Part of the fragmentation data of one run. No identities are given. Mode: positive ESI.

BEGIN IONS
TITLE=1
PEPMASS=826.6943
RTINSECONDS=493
815.701 100
184.072 27
816.695 14
778.619 12
654.619 8
816.732 7
768.587 3
778.588 3
779.612 3
654.647 2
797.152 2
808.684 2
655.616 1
767.617 1
632.638 1
END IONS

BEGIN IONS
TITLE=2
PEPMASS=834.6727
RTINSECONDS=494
834.667 100
361.272 5
474.369 4
693.615 4
805.134 3
632.631 3
614.625 2
184.073 2
805.642 2
775.530 1
518.859 1
832.005 1
794.573 1
651.528 1
776.661 1
775.595 1
392.388 1
816.627 1
END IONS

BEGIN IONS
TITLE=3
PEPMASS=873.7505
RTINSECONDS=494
815.703 100
873.751 21
184.073 14
END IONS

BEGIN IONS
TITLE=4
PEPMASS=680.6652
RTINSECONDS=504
680.666 100
663.453 42
607.390 15
59.063 13
551.327 10
495.264 9
604.599 4
409.330 2
381.299 2
439.197 1
575.502 1
264.267 1
547.470 1
662.649 1
383.318 1
670.620 1
622.612 1
586.585 1
END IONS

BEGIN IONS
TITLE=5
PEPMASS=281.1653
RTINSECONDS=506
151.027 100
150.026 84
149.023 56
281.165 21
207.091 17
206.087 8
205.081 3
121.030 3
122.032 3
123.031 3
93.034 2
65.040 1
END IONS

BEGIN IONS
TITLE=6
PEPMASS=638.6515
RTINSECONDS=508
638.649 100
621.314 44
603.526 29
339.292 28
620.637 14
509.178 11
59.062 7
565.263 6
621.551 4
283.273 4
621.581 3
603.596 3
620.615 3
565.237 3
298.318 2
621.527 2
316.323 2
509.206 1
END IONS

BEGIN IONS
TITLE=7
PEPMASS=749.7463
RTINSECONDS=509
749.747 100
102.126 15
430.333 10
184.070 6
88.116 5
101.105 5
282.266 4
630.623 4
650.611 4
747.220 3
671.782 3
351.254 3
59.060 2
732.404 2
630.596 2
218.193 1
732.620 1
632.634 1
END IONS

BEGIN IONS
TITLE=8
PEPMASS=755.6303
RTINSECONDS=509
755.635 100
670.612 7
673.587 7
59.062 5
482.397 4
670.638 4
668.663 3
654.637 2
670.582 1
644.620 1
614.572 1
184.068 1
654.652 1
644.593 1
572.479 1
END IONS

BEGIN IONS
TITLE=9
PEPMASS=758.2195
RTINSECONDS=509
758.223 100
281.050 15
503.107 14
429.087 8
184.073 8
341.018 7
415.036 5
355.068 5
221.084 3
147.064 2
326.965 2
207.032 1
295.102 1
266.999 1
741.184 1
END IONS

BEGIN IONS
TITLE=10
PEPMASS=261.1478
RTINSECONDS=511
98.976 100
261.144 59
99.977 38
160.001 19
200.058 16
141.004 14
140.004 14
135.078 13
200.966 11
201.022 11
160.035 10
158.011 10
141.010 9
81.069 3
END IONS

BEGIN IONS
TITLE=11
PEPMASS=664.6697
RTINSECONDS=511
664.670 100
59.063 10
608.393 9
552.336 7
646.639 6
496.266 6
629.541 3
606.616 2
551.332 1
440.218 1
439.201 1
495.269 1
278.284 1
279.285 1
607.388 1
588.597 1
365.303 1
280.297 1
END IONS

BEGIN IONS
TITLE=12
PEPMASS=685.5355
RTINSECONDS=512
685.540 100
341.025 3
683.438 3
671.624 3
END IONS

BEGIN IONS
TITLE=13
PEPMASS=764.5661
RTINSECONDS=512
764.568 100
579.533 23
102.129 8
282.281 7
385.274 3
705.506 2
184.074 2
663.457 2
705.485 1
746.508 1
723.561 1
101.108 1
747.617 1
744.614 1
704.532 1
704.561 1
465.387 1
385.249 1
END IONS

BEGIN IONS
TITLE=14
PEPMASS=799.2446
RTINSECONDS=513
799.235 100
391.287 40
392.283 36
184.072 29
149.022 13
59.065 8
337.285 5
167.029 5
280.166 5
279.167 5
71.081 3
END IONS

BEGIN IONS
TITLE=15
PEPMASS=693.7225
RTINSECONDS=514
693.718 100
88.112 24
415.268 15
658.583 13
414.264 11
413.266 9
579.529 6
302.151 6
648.619 6
676.600 5
337.271 5
658.620 5
396.353 5
338.278 5
588.619 5
606.607 4
394.330 4
301.142 4
END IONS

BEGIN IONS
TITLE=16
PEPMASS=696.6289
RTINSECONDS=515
696.626 100
581.543 20
369.348 5
678.659 3
59.063 2
679.410 2
579.528 2
678.682 2
620.634 1
694.433 1
650.614 1
619.621 1
651.655 1
408.267 1
88.111 1
254.248 1
184.068 1
311.222 1
END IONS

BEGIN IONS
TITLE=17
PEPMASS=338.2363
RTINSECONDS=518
59.063 100
60.083 22
60.066 20
205.087 8
209.141 5
149.136 5
321.071 5
321.324 5
88.112 4
279.168 3
60.058 3
57.077 1
END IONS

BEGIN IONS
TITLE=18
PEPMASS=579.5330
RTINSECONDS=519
301.141 100
579.533 22
302.144 1
END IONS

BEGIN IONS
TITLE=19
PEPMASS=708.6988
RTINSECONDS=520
708.697 100
59.062 7
650.629 3
88.114 2
387.348 2
430.241 2
549.478 2
632.635 1
385.339 1
429.244 1
607.399 1
408.321 1
691.483 1
663.441 1
370.359 1
495.263 1
413.260 1
386.355 1
END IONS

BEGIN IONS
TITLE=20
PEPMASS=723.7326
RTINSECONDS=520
723.733 100
88.113 21
618.616 15
663.450 6
636.620 6
264.268 2
607.391 2
551.335 1
600.604 1
370.352 1
551.307 1
369.346 1
664.469 1
370.367 1
495.259 1
250.249 1
616.657 1
706.518 1
END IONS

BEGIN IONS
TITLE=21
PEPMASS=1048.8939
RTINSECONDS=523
658.610 100
1048.883 62
413.266 11
656.511 2
659.574 1
988.743 1
END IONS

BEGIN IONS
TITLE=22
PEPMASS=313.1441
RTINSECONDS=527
149.022 100
91.054 82
313.146 51
205.083 26
296.202 10
239.060 9
271.151 6
229.152 4
205.100 3
121.024 3
295.239 3
189.110 2
65.040 2
212.121 2
212.138 2
281.255 1
144.980 1
59.069 1
END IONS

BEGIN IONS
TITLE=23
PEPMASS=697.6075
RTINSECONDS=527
59.062 100
639.652 48
582.545 36
638.638 34
369.348 30
370.355 25
621.649 20
620.618 18
637.294 12
580.526 12
680.593 10
638.669 9
135.116 6
293.204 6
602.619 6
582.520 6
END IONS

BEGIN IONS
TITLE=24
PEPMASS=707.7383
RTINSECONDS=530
707.741 100
524.471 60
523.478 30
429.235 26
88.113 20
690.718 17
672.594 16
409.342 10
462.372 8
433.329 8
317.111 7
377.264 7
689.573 6
690.650 6
369.358 5
184.080 5
523.450 4
429.261 4
END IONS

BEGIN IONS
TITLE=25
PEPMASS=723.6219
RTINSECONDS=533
632.632 100
650.641 40
663.453 38
723.628 25
74.098 19
264.270 15
607.397 12
706.498 11
495.272 7
551.327 7
614.633 4
368.384 3
88.114 3
59.064 3
282.280 2
664.461 2
614.610 2
252.273 2
END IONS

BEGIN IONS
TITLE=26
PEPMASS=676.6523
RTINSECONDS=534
658.649 100
676.649 80
264.268 18
292.298 9
640.639 6
282.280 3
290.284 3
628.638 3
252.266 2
262.252 1
614.613 1
END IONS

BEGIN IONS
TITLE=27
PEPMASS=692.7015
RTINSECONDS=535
692.703 100
414.270 37
413.266 21
301.141 10
59.062 8
302.144 7
674.644 5
657.583 3
675.565 2
339.291 2
307.273 2
634.646 2
674.621 1
393.331 1
657.642 1
368.389 1
674.687 1
675.485 1
END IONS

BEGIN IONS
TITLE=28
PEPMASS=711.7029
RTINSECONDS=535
711.705 100
634.641 5
59.063 4
552.520 3
632.648 3
635.651 2
606.550 2
552.487 2
439.365 1
653.671 1
652.640 1
633.623 1
265.269 1
342.206 1
433.397 1
693.677 1
650.646 1
606.539 1
END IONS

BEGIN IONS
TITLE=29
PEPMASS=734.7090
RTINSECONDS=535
437.360 100
734.715 95
601.518 90
435.346 64
463.380 42
573.488 32
551.496 18
547.478 15
717.600 15
184.072 13
489.396 13
550.492 12
519.448 11
517.439 10
545.472 9
491.415 9
575.515 8
674.654 8
END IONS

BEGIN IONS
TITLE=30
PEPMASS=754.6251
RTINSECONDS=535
672.626 100
713.390 16
633.633 1
571.506 1
184.073 1
102.135 1
89.120 1
694.584 1
END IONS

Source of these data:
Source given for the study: Homo sapiens
Method: reversed-phase LC-MS QTOF positive mode
Clinical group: Diabetic
Neuropathy: Neuropathy
Project: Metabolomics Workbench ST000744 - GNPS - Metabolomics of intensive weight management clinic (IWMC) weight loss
